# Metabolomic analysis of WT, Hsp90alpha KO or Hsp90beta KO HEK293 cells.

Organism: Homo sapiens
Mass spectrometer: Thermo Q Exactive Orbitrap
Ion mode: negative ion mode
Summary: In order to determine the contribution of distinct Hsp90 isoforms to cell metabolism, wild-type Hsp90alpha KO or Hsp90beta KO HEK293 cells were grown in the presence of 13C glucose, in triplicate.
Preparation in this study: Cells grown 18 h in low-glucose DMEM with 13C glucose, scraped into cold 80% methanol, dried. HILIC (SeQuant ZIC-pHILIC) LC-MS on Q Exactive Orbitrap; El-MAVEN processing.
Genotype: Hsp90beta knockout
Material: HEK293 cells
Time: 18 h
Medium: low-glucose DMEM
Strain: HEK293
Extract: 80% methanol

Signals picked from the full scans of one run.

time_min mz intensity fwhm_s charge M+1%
7.21 91.050 3.2e4 25 - -
7.21 145.014 2.8e4 65 - -
7.23 111.045 2.8e4 30 - -
7.23 512.090 2.8e4 16 - -
7.23 192.067 2.8e4 14 - -
7.25 122.022 4.3e4 145 - -
7.25 352.105 4.2e4 50 - -
7.25 158.910 3.9e4 34 - -
7.25 260.975 3.6e4 56 - -
7.25 345.015 3.3e4 15 - -
7.25 234.976 3.3e4 38 - -
7.25 518.108 3.2e4 18 - -
7.27 248.021 6.1e4 11 - -
7.27 143.021 4.5e4 49 - -
7.27 204.000 3.1e4 37 - -
7.27 142.996 2.8e4 10 - -
7.27 343.036 2.8e4 11 - -
7.27 188.000 2.6e4 8 - -
7.27 387.026 2.6e4 10 - -
7.29 194.956 5.3e4 30 - -
7.29 162.042 3.9e4 15 - -
7.29 338.998 3.9e4 20 - -
7.29 222.937 3.8e4 23 - -
7.29 340.987 3.7e4 18 - -
7.29 272.075 3.5e4 11 - -
7.29 223.977 3.2e4 10 - -
7.29 97.029 2.9e4 44 - -
7.29 328.984 2.8e4 19 - -
7.29 260.981 2.7e4 18 - -
7.29 133.041 2.6e4 34 - -
7.32 381.009 1.1e5 22 - -
7.32 256.996 7.5e4 37 - -
7.32 204.970 6.1e4 44 - -
7.32 236.992 4.2e4 30 - -
7.32 250.995 2.9e4 11 - -
7.34 283.029 3.2e5 56 1 17
7.34 223.020 2.8e5 143 - -
7.34 156.991 1.6e5 484 - -
7.34 274.962 7.5e4 19 - -
7.34 193.082 6.7e4 14 - -
7.34 258.984 6.5e4 23 - -
7.34 216.088 3.9e4 28 - -
7.34 119.031 3.9e4 13 - -
7.34 173.093 3.1e4 14 - -
7.36 299.006 3.1e5 61 1 10
7.36 174.992 2.5e5 123 - -
7.36 359.015 9.3e4 36 - -
7.36 356.965 4.3e4 20 - -
7.36 374.992 3.7e4 15 - -
7.38 269.013 3.3e4 18 - -
7.38 284.990 3.0e4 34 - -
7.38 447.034 3.0e4 13 - -
7.38 292.140 2.9e4 20 - -
7.38 135.945 2.6e4 44 - -
7.40 443.075 4.1e4 19 - -
7.40 187.072 3.6e4 24 - -
7.40 234.055 2.6e4 9 - -
7.42 367.089 1.2e5 16 - -
7.42 172.062 9.2e4 15 - -
7.42 361.072 8.0e4 16 - -
7.42 345.094 7.3e4 14 - -
7.42 307.068 6.3e4 13 - -
7.42 263.054 4.2e4 11 - -
7.42 343.045 3.3e4 14 - -
7.44 429.154 5.7e4 11 - -
7.44 152.035 5.5e4 38 - -
7.44 149.041 4.8e4 15 - -
7.44 427.097 4.5e4 15 - -
7.44 139.017 3.1e4 20 - -
7.44 225.063 3.1e4 42 - -
7.44 116.051 3.0e4 8 - -
7.46 196.029 2.3e5 13 1 10
7.46 261.041 1.6e5 16 1 14
7.46 298.160 5.2e4 20 - -
7.46 288.060 4.0e4 11 - -
7.49 188.036 1.4e5 13 - -
7.49 148.039 7.9e4 13 - -
7.49 256.059 5.9e4 25 - -
7.49 178.018 4.6e4 13 - -
7.49 301.059 4.2e4 15 - -
7.49 270.039 4.0e4 14 - -
7.49 152.057 3.8e4 8 - -
7.49 363.992 3.8e4 13 - -
7.49 288.120 3.5e4 6 - -
7.49 208.036 3.5e4 38 - -
7.49 323.041 3.0e4 13 - -
7.49 309.086 2.9e4 9 - -
7.49 234.158 2.7e4 49 - -
7.49 407.172 2.7e4 5 - -
7.51 206.002 2.3e5 13 - -
7.51 233.021 1.3e5 18 - -
7.51 374.116 9.3e4 10 - -
7.51 232.026 4.8e4 15 - -
7.51 281.988 4.8e4 16 - -
7.51 461.088 3.4e4 9 - -
7.51 450.102 3.3e4 8 - -
7.51 456.119 2.9e4 6 - -
7.51 239.067 2.6e4 39 - -
7.51 128.030 2.6e4 27 - -
7.51 184.020 2.5e4 6 - -
7.51 516.127 2.5e4 8 - -
7.53 290.055 3.4e5 15 - -
7.53 319.077 2.1e5 10 1 12
7.53 372.058 1.6e5 16 1 22
7.53 312.050 1.4e5 13 - -
7.53 207.999 7.3e4 15 - -
7.53 264.022 7.2e4 13 - -
7.53 470.039 5.4e4 16 - -
7.53 434.124 4.4e4 13 - -
7.53 239.060 3.0e4 22 - -
7.55 306.033 3.4e5 14 1 10
7.55 388.036 1.6e5 15 - -
7.55 149.043 8.5e4 11 - -
7.55 379.085 7.5e4 10 - -
7.55 292.053 7.0e4 13 - -
7.55 454.062 6.2e4 20 - -
7.55 395.063 5.7e4 9 - -
7.55 150.023 5.6e4 11 - -
7.55 216.031 4.4e4 14 - -
7.55 477.066 4.3e4 9 - -
7.55 119.031 4.2e4 28 - -
7.55 109.006 4.1e4 10 - -
7.55 246.021 4.0e4 13 - -
7.55 223.082 3.3e4 19 - -
7.55 394.053 3.2e4 13 - -
7.55 640.285 2.5e4 9 - -
7.57 100.040 5.5e4 20 - -
7.57 215.033 4.8e4 22 - -
7.57 266.011 3.9e4 15 - -
7.57 348.014 3.6e4 16 - -
7.57 448.045 3.4e4 11 - -
7.59 219.077 6.0e4 10 - -
7.59 199.072 3.8e4 20 - -
7.59 536.064 3.1e4 16 - -
7.61 141.011 3.2e4 29 - -
7.63 242.065 1.4e5 13 - -
7.63 306.058 9.4e4 14 - -
7.63 318.051 3.5e4 11 - -
7.65 325.065 1.3e5 14 - -
7.65 218.020 7.2e4 13 - -
7.65 328.039 6.9e4 14 - -
7.65 324.067 3.0e4 8 - -
7.65 220.017 2.7e4 8 - -
7.68 301.021 6.8e4 15 - -
7.68 260.057 5.1e4 9 - -
7.68 407.068 4.4e4 13 - -
7.68 280.978 3.1e4 33 - -
7.70 89.020 1.5e5 18 - -
7.70 192.034 6.1e4 15 - -
7.70 245.039 5.7e4 15 - -
7.70 193.009 3.1e4 18 - -
7.70 320.066 3.1e4 6 - -
7.70 128.040 3.0e4 27 - -
7.70 219.007 2.7e4 37 - -
7.70 135.031 2.5e4 23 - -
7.72 130.042 1.7e5 72 - -
7.72 130.061 5.6e4 9 - -
7.72 211.020 3.5e4 17 - -
7.72 190.003 2.9e4 8 - -
7.72 406.183 2.7e4 9 - -
7.74 231.036 3.1e5 22 - -
7.74 89.019 1.1e5 18 - -
7.74 92.028 5.6e4 17 - -
7.74 256.041 5.6e4 23 - -
7.74 463.012 5.4e4 13 - -
7.74 235.047 3.2e4 6 - -
7.74 365.044 3.0e4 10 - -
7.74 203.045 2.9e4 8 - -
7.76 171.015 1.2e5 20 - -
7.76 125.001 1.1e5 6 - -
7.76 89.002 1.1e5 13 - -
7.76 411.019 4.1e4 14 - -
7.76 376.070 3.2e4 12 - -
7.76 186.045 3.0e4 9 - -
7.78 179.056 2.9e5 13 - -
7.78 261.047 2.6e5 15 1 15
7.78 146.983 1.6e5 18 - -
7.78 313.039 1.5e5 22 - -
7.78 294.067 1.0e5 12 - -
7.78 362.037 1.0e5 17 - -
7.78 89.015 8.1e4 6 - -
7.78 343.049 7.5e4 15 - -
7.78 313.054 7.1e4 9 - -
7.78 283.042 6.6e4 18 - -
7.78 291.057 6.2e4 13 - -
7.78 441.017 5.4e4 23 - -
7.78 187.001 5.2e4 14 - -
7.78 89.013 5.2e4 17 - -
7.78 188.972 4.5e4 6 - -
7.78 222.969 4.4e4 10 - -
7.78 297.077 4.2e4 10 - -
7.80 277.024 2.6e5 14 - -
7.80 280.034 2.4e5 14 - -
7.80 182.066 2.2e5 10 - -
7.80 207.058 1.9e5 14 - -
7.80 89.047 1.7e5 10 - -
7.80 143.991 1.4e5 31 - -
7.80 219.459 1.2e5 12 - -
7.80 365.031 1.1e5 27 - -
7.80 310.045 1.0e5 10 - -
